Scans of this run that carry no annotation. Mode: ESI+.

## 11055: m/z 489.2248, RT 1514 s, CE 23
[66.883,4%]
[78.074,5%]
[116.131,4%]
[212.905,5%]
[214.122,6%]
[228.961,11%]
[463.545,5%]
[489.224,100%]

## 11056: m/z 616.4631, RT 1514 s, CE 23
[88.978,100%]
[90.011,74%]
[91.041,78%]
[350.684,96%]
[431.052,77%]
[508.448,89%]

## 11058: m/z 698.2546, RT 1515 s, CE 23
[108.101,60%]
[228.967,100%]
[276.039,59%]
[298.234,62%]
[300.735,83%]
[333.179,63%]

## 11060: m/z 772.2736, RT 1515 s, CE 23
[99.998,92%]
[103.914,93%]
[107.020,87%]
[112.104,93%]
[171.215,100%]
[448.528,91%]
[593.893,94%]

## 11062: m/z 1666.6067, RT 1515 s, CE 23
[165.809,93%]
[224.293,91%]
[236.749,93%]
[249.961,84%]
[265.710,88%]
[291.320,97%]
[360.098,93%]
[388.192,88%]
[664.095,88%]
[741.710,92%]
[805.627,100%]
[1020.786,89%]

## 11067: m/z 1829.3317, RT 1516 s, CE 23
[153.300,72%]
[161.638,83%]
[228.961,91%]
[297.295,75%]
[586.467,100%]
[724.391,71%]

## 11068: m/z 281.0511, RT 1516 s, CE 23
[61.028,35%]
[65.065,29%]
[213.112,32%]
[281.051,100%]

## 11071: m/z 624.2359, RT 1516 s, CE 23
[102.121,52%]
[117.051,42%]
[153.006,48%]
[157.011,48%]
[202.066,100%]
[228.968,45%]
[357.196,52%]
[370.722,48%]
[404.246,57%]

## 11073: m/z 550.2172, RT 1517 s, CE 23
[71.949,51%]
[228.963,100%]
[382.914,55%]
[483.412,60%]

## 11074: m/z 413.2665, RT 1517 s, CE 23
[51.064,23%]
[79.940,26%]
[80.076,26%]
[202.066,48%]
[413.267,100%]

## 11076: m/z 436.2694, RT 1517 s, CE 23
[115.863,46%]
[138.010,51%]
[167.810,46%]
[202.066,100%]
[225.216,43%]
[415.019,45%]

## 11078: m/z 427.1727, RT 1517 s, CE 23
[58.934,15%]
[61.924,16%]
[61.949,14%]
[76.004,13%]
[114.085,15%]
[144.084,14%]
[161.935,20%]
[217.981,17%]
[228.861,15%]
[228.961,25%]
[346.191,17%]
[427.171,100%]

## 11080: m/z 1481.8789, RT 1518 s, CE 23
[153.805,94%]
[493.364,100%]
[682.191,88%]
[768.629,100%]

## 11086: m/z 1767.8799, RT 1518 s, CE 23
[158.288,82%]
[171.183,80%]
[193.109,73%]
[216.993,72%]
[492.394,81%]
[523.866,79%]
[991.188,100%]
[1010.852,90%]
[1116.888,90%]
[1473.653,88%]

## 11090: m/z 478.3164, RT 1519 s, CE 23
[59.522,46%]
[64.659,46%]
[70.021,36%]
[70.676,34%]
[81.383,42%]
[83.610,37%]
[98.668,42%]
[119.532,43%]
[144.659,42%]
[155.305,42%]
[228.962,100%]
[306.144,40%]
[414.598,37%]

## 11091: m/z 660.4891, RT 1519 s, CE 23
[107.935,56%]
[157.813,51%]
[202.089,100%]
[228.963,66%]
[369.672,51%]
[394.717,56%]
[396.857,57%]
[559.206,53%]

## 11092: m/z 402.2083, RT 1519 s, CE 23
[54.924,86%]
[66.959,97%]
[67.095,100%]
[88.978,100%]
[131.153,99%]
[279.780,90%]
[295.227,93%]

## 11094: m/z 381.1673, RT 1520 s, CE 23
[62.048,6%]
[63.088,6%]
[179.035,7%]
[228.965,12%]
[381.167,100%]

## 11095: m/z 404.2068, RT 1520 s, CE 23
[62.605,25%]
[65.563,28%]
[71.501,24%]
[90.428,24%]
[131.717,27%]
[228.967,100%]
[364.444,26%]

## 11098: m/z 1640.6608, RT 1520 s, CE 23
[159.557,53%]
[161.454,49%]
[162.681,51%]
[169.549,54%]
[173.906,51%]
[202.089,100%]
[708.400,54%]

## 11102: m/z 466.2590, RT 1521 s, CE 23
[59.018,55%]
[141.149,60%]
[157.888,57%]
[197.254,58%]
[202.089,100%]
[224.959,52%]
[228.964,63%]
[256.078,62%]
[290.353,68%]
[312.308,55%]
[423.438,58%]
[427.811,71%]

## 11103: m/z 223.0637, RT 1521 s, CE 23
[55.050,18%]
[76.961,17%]
[88.954,18%]
[202.096,20%]
[223.064,100%]

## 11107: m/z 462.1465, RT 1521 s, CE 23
[144.972,87%]
[198.218,87%]
[361.198,99%]
[376.397,100%]

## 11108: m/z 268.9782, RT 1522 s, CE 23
[50.479,84%]
[69.253,90%]
[90.130,100%]
[103.268,94%]
[145.275,98%]

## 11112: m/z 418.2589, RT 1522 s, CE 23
[77.911,47%]
[202.066,100%]
[228.964,61%]
[309.112,47%]
[397.001,47%]

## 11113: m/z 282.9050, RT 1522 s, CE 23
[60.082,46%]
[186.111,44%]
[228.960,100%]

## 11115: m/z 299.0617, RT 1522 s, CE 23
[189.136,56%]
[208.023,58%]
[225.128,94%]
[228.966,100%]
[236.773,60%]
[278.816,61%]
[299.061,67%]

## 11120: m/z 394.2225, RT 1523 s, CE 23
[114.988,15%]
[138.158,17%]
[155.890,15%]
[202.066,35%]
[227.093,15%]
[228.960,100%]
[228.976,38%]
[386.248,17%]

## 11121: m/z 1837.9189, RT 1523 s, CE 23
[161.193,14%]
[161.698,16%]
[191.599,13%]
[223.515,14%]
[228.962,100%]
[228.978,26%]
[252.890,14%]
[297.794,14%]
[336.652,15%]
[382.238,18%]
[561.158,14%]
[631.800,14%]
[1391.814,16%]
[1705.813,16%]

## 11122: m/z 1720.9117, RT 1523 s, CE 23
[150.812,88%]
[152.578,92%]
[166.518,100%]
[362.789,100%]
[370.384,94%]
[378.792,98%]

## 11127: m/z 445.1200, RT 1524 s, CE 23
[76.899,81%]
[91.894,85%]
[105.129,93%]
[119.038,100%]
[131.063,86%]
[167.039,84%]
[182.185,77%]
[243.836,82%]
[300.040,81%]
[317.074,86%]
[398.418,85%]
[412.865,84%]

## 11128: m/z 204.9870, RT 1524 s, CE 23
[47.901,11%]
[52.051,11%]
[85.889,13%]
[88.978,22%]
[194.905,12%]
[202.078,82%]
[204.987,100%]

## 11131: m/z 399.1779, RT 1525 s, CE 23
[58.068,2%]
[156.119,2%]
[202.078,16%]
[262.033,2%]
[399.178,100%]

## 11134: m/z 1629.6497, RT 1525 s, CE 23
[152.715,25%]
[166.542,20%]
[166.679,20%]
[202.078,100%]
[378.528,20%]
[676.233,26%]
[986.179,21%]
[1073.624,22%]
[1308.922,26%]

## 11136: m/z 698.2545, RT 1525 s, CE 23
[80.948,19%]
[171.922,18%]
[180.204,19%]
[202.077,100%]
[224.969,19%]
[509.849,22%]
[516.743,20%]
[648.907,23%]

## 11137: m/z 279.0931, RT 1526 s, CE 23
[61.244,5%]
[64.274,5%]
[68.371,5%]
[69.309,5%]
[77.361,5%]
[97.316,5%]
[112.699,5%]
[123.184,5%]
[202.078,32%]
[228.966,11%]
[279.093,100%]

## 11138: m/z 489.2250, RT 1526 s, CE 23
[116.053,5%]
[202.078,30%]
[400.988,6%]
[489.226,100%]

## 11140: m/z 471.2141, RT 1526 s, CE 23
[61.940,14%]
[66.962,13%]
[75.933,15%]
[164.895,13%]
[202.078,100%]
[203.082,21%]
[242.997,13%]
[467.847,14%]
[471.213,83%]

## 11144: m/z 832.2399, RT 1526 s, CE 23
[202.078,45%]
[221.085,11%]
[239.095,15%]
[281.051,13%]
[299.062,22%]
[355.070,100%]
[378.158,8%]
[415.038,16%]
[429.091,13%]
[503.108,9%]
[526.597,8%]
[660.166,11%]

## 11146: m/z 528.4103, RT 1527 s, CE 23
[69.034,14%]
[88.978,20%]
[101.099,15%]
[202.078,100%]
[212.788,14%]
[228.969,19%]
[340.656,16%]
[505.035,16%]
[519.436,15%]

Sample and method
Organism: Homo sapiens
Instrument: Thermo Orbitrap Exploris 240
Treatment: HCMV infection (TB40/E-GFP)
Strain: HFF-hTERT fibroblasts
Time: 24 hours post infection
Material: cultured fibroblast cells
Sample: sample source: Primary human fibroblast cells (HFF); chromatography: Reversed phase; Phenomenex Kinetex C18 (100 x 2.1mm,2.6um)
Dataset: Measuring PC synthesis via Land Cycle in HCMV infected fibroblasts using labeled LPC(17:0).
